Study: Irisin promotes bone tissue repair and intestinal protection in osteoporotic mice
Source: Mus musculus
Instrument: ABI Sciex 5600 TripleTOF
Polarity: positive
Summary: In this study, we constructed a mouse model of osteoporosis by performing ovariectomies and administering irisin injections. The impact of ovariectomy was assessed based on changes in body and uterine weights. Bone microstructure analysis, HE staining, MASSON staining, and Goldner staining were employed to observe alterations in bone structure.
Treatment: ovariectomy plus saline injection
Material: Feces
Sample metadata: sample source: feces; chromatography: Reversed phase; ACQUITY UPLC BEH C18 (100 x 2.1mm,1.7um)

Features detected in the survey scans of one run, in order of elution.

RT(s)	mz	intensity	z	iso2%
732	139.075	1.4e6	-	-
732	143.107	9.0e5	-	-
733	128.139	1.6e6	-	-
733	142.165	1.1e6	-	-
734	76.040	1.9e6	-	-
736	128.148	1.4e6	-	-
736	111.092	7.5e6	-	-
736	75.101	2.5e6	-	-
736	158.191	9.9e5	-	-
736	129.141	8.5e5	-	-
738	101.035	2.8e6	-	-
738	128.139	1.6e6	-	-
738	76.040	1.4e6	-	-
738	115.051	9.6e5	-	-
739	87.092	5.4e6	-	-
739	142.154	1.3e6	-	-
741	152.144	1.0e6	-	-
741	142.165	1.0e6	-	-
741	322.640	1.0e6	-	-
741	98.100	8.5e5	-	-
741	140.082	3.0e6	-	-
741	112.087	8.8e5	-	-
742	85.085	4.4e6	-	-
742	98.094	9.2e5	-	-
743	100.110	4.9e6	-	-
743	83.061	4.4e6	1	-
743	113.071	3.0e6	-	-
743	115.051	1.7e6	-	-
743	602.513	8.8e5	1	-
744	101.071	2.9e6	-	-
744	431.389	1.6e6	-	-
744	110.072	1.2e6	-	-
745	99.056	2.1e6	-	-
745	123.079	1.7e6	-	-
745	373.368	1.3e6	1	-
745	182.191	8.8e5	-	-
746	87.092	5.3e6	-	-
746	665.533	1.5e6	-	-
746	142.154	1.4e6	-	-
747	112.051	8.8e5	-	-
748	85.040	1.4e6	-	-
750	75.101	2.7e6	-	-
750	570.546	8.8e5	1	-
752	101.035	6.0e6	-	-
752	113.071	3.9e6	-	-
752	100.096	1.3e6	-	-
753	156.175	7.7e6	-	-
753	88.076	3.6e6	-	-
753	101.110	2.2e6	-	-
754	76.040	2.2e6	-	-
754	99.056	1.7e6	-	-
754	128.149	1.5e6	-	-
754	128.148	1.3e6	-	-
755	83.061	3.5e6	-	-
755	113.071	2.9e6	-	-
755	115.087	1.0e6	-	-
755	572.525	9.7e5	1	-
756	87.092	5.9e6	-	-
756	734.578	3.3e6	1	-
756	116.144	2.4e6	1	-
756	762.559	1.6e6	1	16
756	691.549	1.4e6	1	-
756	494.566	1.2e6	1	-
756	663.454	8.8e5	-	-
757	140.082	1.7e6	-	-
757	123.081	1.2e6	-	-
758	88.076	3.1e6	-	-
758	756.561	2.2e6	1	-
759	100.116	4.4e6	-	-
759	87.056	4.2e6	-	-
759	144.982	8.8e6	1	43
759	134.081	7.0e6	-	-
759	194.118	3.8e6	-	-
759	130.061	2.6e6	-	-
759	152.093	1.8e6	-	-
759	90.056	1.7e6	-	-
759	76.076	1.2e6	-	-
759	106.087	1.2e6	-	-
760	786.601	6.1e6	1	20
760	312.944	4.5e6	-	-
760	144.957	3.8e6	-	-
760	330.916	3.8e6	-	-
760	151.036	3.0e6	-	-
760	159.150	2.5e6	-	-
760	760.586	2.1e6	1	-
760	810.601	1.8e6	1	-
760	143.997	1.6e6	-	-
760	88.051	1.2e6	-	-
760	129.979	1.1e6	-	-
760	123.049	8.7e5	-	-
761	111.039	9.1e6	-	-
761	91.028	8.7e6	-	-
761	82.023	8.0e6	-	-
761	104.031	7.1e6	-	-
761	138.996	5.4e6	-	-
761	154.486	4.4e6	-	-
761	102.533	4.3e6	-	-
761	328.916	4.1e6	-	-
761	84.960	4.1e6	-	-
761	140.962	4.0e6	-	-
761	110.519	3.8e6	-	-
761	99.013	3.7e6	-	-
761	153.994	3.7e6	-	-
761	287.889	3.6e6	-	-
761	276.027	3.5e6	-	-
761	97.969	3.2e6	-	-
761	92.523	3.0e6	-	-
761	83.518	2.9e6	-	-
761	208.040	2.7e6	-	-
761	170.985	2.7e6	-	-
761	154.005	2.6e6	-	-
761	103.032	2.4e6	-	-
761	139.963	2.3e6	-	-
761	171.006	2.2e6	-	-
761	123.041	2.1e6	-	-
761	220.539	1.9e6	-	-
761	163.491	1.9e6	-	-
761	463.260	1.8e6	2	-
761	102.038	1.7e6	-	-
761	90.006	1.6e6	-	-
761	160.984	1.3e6	-	-
761	82.020	1.3e6	-	-
761	250.973	1.2e6	-	-
761	174.988	1.2e6	-	-
761	341.924	1.2e6	-	-
761	174.999	1.1e6	-	-
761	399.771	1.1e6	-	-
761	129.959	1.1e6	-	-
761	160.990	1.1e6	-	-
761	103.038	9.8e5	-	-
761	90.009	8.2e6	-	-
761	88.510	8.1e6	1	-
761	77.999	6.2e6	-	-
761	130.522	3.9e6	-	-
761	90.008	3.0e6	-	-
761	178.991	2.2e6	-	-
761	110.024	1.7e6	-	-
761	420.764	1.6e6	2	-
761	183.986	1.3e6	-	-
761	193.007	1.3e6	-	-
761	472.247	1.2e6	-	-
761	224.989	1.2e6	-	-
761	102.031	1.1e6	-	-
761	627.535	9.7e5	-	-
761	221.994	9.5e5	-	-
761	148.971	9.2e5	-	-
761	130.492	8.7e5	-	-
762	195.994	8.5e6	-	-
762	165.983	6.3e6	-	-
762	116.524	3.4e6	-	-
762	119.014	2.8e6	-	-
762	108.023	2.7e6	-	-
762	154.967	2.4e6	-	-
762	471.246	1.7e6	2	-
762	166.991	1.6e6	-	-
762	200.973	1.1e6	-	-
762	166.955	9.8e5	-	-
763	140.951	1.6e6	-	-
763	109.524	1.3e6	-	-
763	227.983	9.6e5	-	-
763	98.016	9.6e5	-	-
764	110.016	1.8e6	-	-
764	196.017	1.4e6	-	-
765	152.995	5.4e6	-	-
765	147.971	3.9e6	-	-
765	153.011	9.8e5	-	-
765	219.539	1.9e6	2	-
765	155.991	1.7e6	-	-
765	168.484	9.0e5	-	-
766	111.969	2.8e6	-	-
766	247.944	1.0e6	-	-
766	199.030	9.8e5	-	-
766	239.149	9.5e5	-	-
767	115.016	2.6e6	-	-
767	116.015	2.0e6	-	-
767	249.939	1.9e6	-	-
767	110.017	1.6e6	-	-
767	110.025	1.2e6	-	-
767	173.031	7.2e6	-	-
767	93.504	4.5e6	-	-
767	147.031	3.5e6	-	-
767	94.503	2.6e6	-	-
767	95.502	1.8e6	-	-
768	98.509	1.0e6	-	-
768	233.967	9.1e5	-	-
769	213.983	4.9e6	-	-
769	131.930	2.7e6	-	-
769	170.961	1.8e6	-	-
769	215.980	1.3e6	-	-
769	176.953	8.9e5	-	-
769	133.927	8.6e5	-	-
769	294.864	8.5e5	-	-
769	180.951	2.0e6	-	-
769	182.948	1.9e6	-	-
769	189.960	1.2e6	-	-
770	282.911	5.9e6	1	9
770	241.884	1.6e6	-	-
771	199.976	3.3e6	-	-
771	184.003	2.1e6	-	-
771	201.976	1.4e6	-	-
